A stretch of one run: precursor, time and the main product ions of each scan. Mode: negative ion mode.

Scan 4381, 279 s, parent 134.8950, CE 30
134.8951 100
134.8673 7
134.0477 3
135.0457 2
135.0319 1

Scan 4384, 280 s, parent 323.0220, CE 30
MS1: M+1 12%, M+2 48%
149.9012 100
95.3009 93
80.7619 92
312.2553 83
83.1923 82
59.5163 79

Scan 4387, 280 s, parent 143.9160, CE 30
99.9261 100
143.9164 28
46.5055 6
47.4021 6
97.6357 6
76.6746 6
56.1298 6
46.6549 6

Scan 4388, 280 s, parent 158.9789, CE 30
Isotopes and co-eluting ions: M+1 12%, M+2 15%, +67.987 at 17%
130.9840 100
44.9983 32
102.9889 21
62.0240 17

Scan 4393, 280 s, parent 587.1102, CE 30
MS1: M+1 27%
363.0650 100
122.4859 82
76.8077 78
490.7543 78
67.8510 76
104.7280 75
88.2644 70

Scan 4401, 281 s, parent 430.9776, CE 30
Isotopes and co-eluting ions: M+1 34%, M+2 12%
116.9288 100
194.9062 31
308.9947 12
117.9293 8
178.9120 6
383.9329 5
344.0347 4
195.9048 3
279.9499 3
53.0654 3

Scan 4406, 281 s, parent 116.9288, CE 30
116.9289 100
99.9261 2
73.0297 1

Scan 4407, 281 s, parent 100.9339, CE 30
100.9339 100
73.0297 18
59.0140 9

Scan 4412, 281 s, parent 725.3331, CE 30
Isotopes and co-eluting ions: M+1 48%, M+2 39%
112.9234 100
682.8539 92
230.0623 92
149.0903 89
81.9657 87
130.8267 85
120.9667 83

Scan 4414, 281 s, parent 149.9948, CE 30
41.9987 100
106.0054 84
55.1615 38
41.1883 34
49.1148 34
55.5763 33
96.1529 31

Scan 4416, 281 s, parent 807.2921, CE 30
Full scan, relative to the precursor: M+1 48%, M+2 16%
116.9289 100
117.9291 4
99.9261 4

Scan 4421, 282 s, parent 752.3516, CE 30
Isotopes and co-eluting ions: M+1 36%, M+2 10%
116.9293 100
709.4588 100
197.6450 82

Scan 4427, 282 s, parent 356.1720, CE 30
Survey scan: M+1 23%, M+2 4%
61.9887 100
213.9521 64

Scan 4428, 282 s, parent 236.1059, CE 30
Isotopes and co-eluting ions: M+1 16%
236.1064 100
192.1155 27
218.0948 7
129.8302 4
54.9094 4

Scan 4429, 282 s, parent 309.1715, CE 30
279.9537 100
246.9564 81
290.9841 48
262.9524 43
264.9672 33
291.9884 32
309.1698 29
272.9730 29
219.1763 25
209.1561 22
280.9545 21
162.1063 15
183.1409 14
165.1198 14
134.0344 12
247.9542 11
100.9344 11

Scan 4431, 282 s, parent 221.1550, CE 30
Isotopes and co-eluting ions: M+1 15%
221.1550 100
220.1476 5

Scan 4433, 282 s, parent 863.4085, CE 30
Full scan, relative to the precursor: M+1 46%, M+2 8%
173.0459 100
129.0556 19
378.2731 6
111.0460 6
521.7502 5

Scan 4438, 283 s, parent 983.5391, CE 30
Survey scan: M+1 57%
236.1057 100
221.1552 68
293.1763 27
220.1476 14
237.1109 8
294.1806 4
490.7880 3
849.1194 3
133.1308 3
154.8325 2

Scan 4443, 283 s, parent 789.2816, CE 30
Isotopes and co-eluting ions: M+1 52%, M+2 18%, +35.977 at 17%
100.9341 100
116.9289 90
771.2657 38
242.9609 19
480.4353 15
109.0812 13
391.7245 13
197.9586 13
176.1369 13

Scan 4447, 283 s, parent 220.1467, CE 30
220.1472 100
193.8691 8
64.5739 8
89.5808 7
105.8717 7

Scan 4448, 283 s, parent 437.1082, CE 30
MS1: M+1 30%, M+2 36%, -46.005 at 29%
413.8561 100
99.4400 82
194.7797 82
248.3379 77
55.6570 75

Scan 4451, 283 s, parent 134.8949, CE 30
134.8951 100
134.8673 7
134.0477 3
135.0457 1
135.0317 1
134.9223 1
134.9391 1

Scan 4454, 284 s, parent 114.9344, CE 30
114.9344 100
76.9363 4
61.9973 3

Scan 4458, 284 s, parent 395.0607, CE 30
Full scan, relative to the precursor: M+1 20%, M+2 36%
116.9288 100
99.9263 86
120.2308 67
127.5367 67
72.1075 66
89.0840 65
205.4895 65
69.4932 59

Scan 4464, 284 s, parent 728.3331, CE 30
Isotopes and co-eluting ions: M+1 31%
109.5464 100
357.0382 99
85.2447 99
148.7109 89
473.8314 89
431.2373 82

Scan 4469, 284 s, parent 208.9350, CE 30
191.0574 100
76.9705 60
68.3204 45
85.2272 42

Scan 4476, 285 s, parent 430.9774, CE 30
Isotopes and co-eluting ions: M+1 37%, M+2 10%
116.9288 100
194.9066 35
308.9925 14
178.9118 8
117.9293 7
413.1879 4
386.9682 4
383.9261 4
309.9917 3
195.9061 3
350.9313 2
194.7839 2

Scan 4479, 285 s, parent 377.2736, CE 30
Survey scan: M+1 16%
116.9287 100
67.3122 65
55.4085 60

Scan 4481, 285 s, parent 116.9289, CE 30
116.9289 100
99.9260 2
73.0299 1

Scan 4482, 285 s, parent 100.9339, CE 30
100.9340 100
73.0296 13
59.0141 5
57.0347 3

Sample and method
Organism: Staphylococcus xylosus
Acquired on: Thermo Orbitrap Exploris 120
This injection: method: negative ion mode; group: psychrophile; treatment: psychrophilic isolate inoculated, 6.5 C for 10 days; material: sterilized milk culture; strain: isolate E63; chromatography: Reversed phase; ACQUITY UPLC HSS T3 (150 x 2.1mm,1.8um)
Project: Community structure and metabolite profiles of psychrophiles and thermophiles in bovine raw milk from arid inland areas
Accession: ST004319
